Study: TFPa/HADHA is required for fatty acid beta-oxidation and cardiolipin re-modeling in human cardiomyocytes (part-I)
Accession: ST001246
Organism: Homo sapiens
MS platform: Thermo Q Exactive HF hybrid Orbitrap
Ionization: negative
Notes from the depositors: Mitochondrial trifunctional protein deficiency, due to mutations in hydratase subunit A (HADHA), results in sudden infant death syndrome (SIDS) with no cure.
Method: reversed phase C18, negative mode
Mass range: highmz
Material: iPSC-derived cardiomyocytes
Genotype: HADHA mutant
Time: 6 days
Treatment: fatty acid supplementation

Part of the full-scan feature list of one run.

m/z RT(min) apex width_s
1557.873 8.02 5.1e4 3
1635.894 8.02 2.2e4 4
1597.898 8.02 2.2e4 3
1631.938 8.02 1.9e4 4
1561.853 8.02 4.5e4 6
1433.879 8.02 3.1e4 3
1605.904 8.02 1.9e4 1
1600.875 8.02 1.8e4 2
1626.935 8.02 1.7e4 2
1636.888 8.04 2.9e4 3
1663.915 8.04 2.5e4 4
1460.202 8.04 2.0e4 4
1564.878 8.04 1.8e4 2
1518.855 8.04 1.8e4 4
1428.417 8.04 1.8e4 2
1279.999 8.04 1.7e4 6
1578.931 8.04 1.0e5 3
1549.923 8.04 6.2e4 4
1604.933 8.04 5.9e4 2
1560.850 8.04 5.7e4 4
1630.925 8.04 4.1e4 2
1516.930 8.04 4.0e4 2
1613.900 8.04 3.3e4 2
1379.990 8.04 3.1e4 5
1398.233 8.04 3.1e4 2
1562.857 8.04 3.0e4 4
1657.940 8.04 2.9e4 4
1692.910 8.04 2.5e4 3
1598.917 8.04 2.4e4 2
1642.873 8.04 2.1e4 2
1560.125 8.04 2.0e4 2
1606.878 8.04 2.0e4 5
1370.148 8.04 1.9e4 2
1501.157 8.04 1.9e4 2
1551.907 8.04 1.0e5 2
1583.889 8.04 7.8e4 2
1586.868 8.04 5.8e4 2
1661.909 8.04 3.8e4 3
1597.934 8.04 3.7e4 1
1652.948 8.04 3.3e4 2
1689.935 8.04 3.0e4 4
1673.923 8.04 2.4e4 1
1589.899 8.05 5.7e4 2
1624.907 8.05 5.0e4 2
1580.916 8.05 5.0e4 3
1562.939 8.05 4.9e4 3
1571.956 8.05 4.4e4 1
1633.905 8.05 4.0e4 4
1615.899 8.05 3.8e4 2
1533.911 8.05 3.6e4 2
1535.926 8.05 3.5e4 2
1459.201 8.05 3.4e4 2
1572.915 8.05 3.2e4 2
1665.891 8.05 3.2e4 2
1619.895 8.05 2.6e4 1
1441.190 8.05 2.3e4 1
1595.936 8.05 8.9e4 2
1510.928 8.05 4.1e4 3
1399.231 8.05 3.0e4 2
1576.954 8.06 1.4e5 4
1542.908 8.06 8.3e4 4
1675.926 8.06 4.2e4 2
1433.434 8.06 4.2e4 1
1669.902 8.06 3.9e4 1
1472.750 8.06 3.9e4 2
1591.913 8.06 3.4e4 2
1467.434 8.06 3.0e4 2
1490.910 8.06 2.0e4 2
1571.943 8.06 4.9e4 2
1545.875 8.06 4.1e4 1
1451.907 8.06 2.1e4 1
1406.924 8.07 4.0e4 4
1440.908 8.07 1.1e5 7
1523.882 8.07 9.3e4 5
1483.921 8.07 6.6e4 2
1585.896 8.07 6.1e4 2
1611.915 8.07 5.2e4 3
1220.134 8.07 4.0e4 2
1605.908 8.07 3.8e4 2
1677.928 8.07 3.3e4 4
1248.215 8.07 2.9e4 1
1575.950 8.08 1.2e5 4
1422.216 8.08 1.2e5 4
1569.948 8.08 1.1e5 5
1421.682 8.08 1.0e5 4
1587.895 8.08 1.0e5 2
1583.893 8.08 9.7e4 1
1541.904 8.08 8.4e4 4
1579.919 8.08 7.0e4 2
1561.935 8.08 6.6e4 2
1543.859 8.08 6.2e4 2
1537.887 8.08 5.8e4 1
1596.930 8.08 5.6e4 1
1623.905 8.08 5.4e4 4
1559.862 8.08 5.3e4 7
1424.221 8.08 4.6e4 2
1459.195 8.08 2.2e4 1
1616.902 8.08 2.1e4 1
1475.879 8.08 2.0e4 2
1422.274 8.08 6.3e4 3
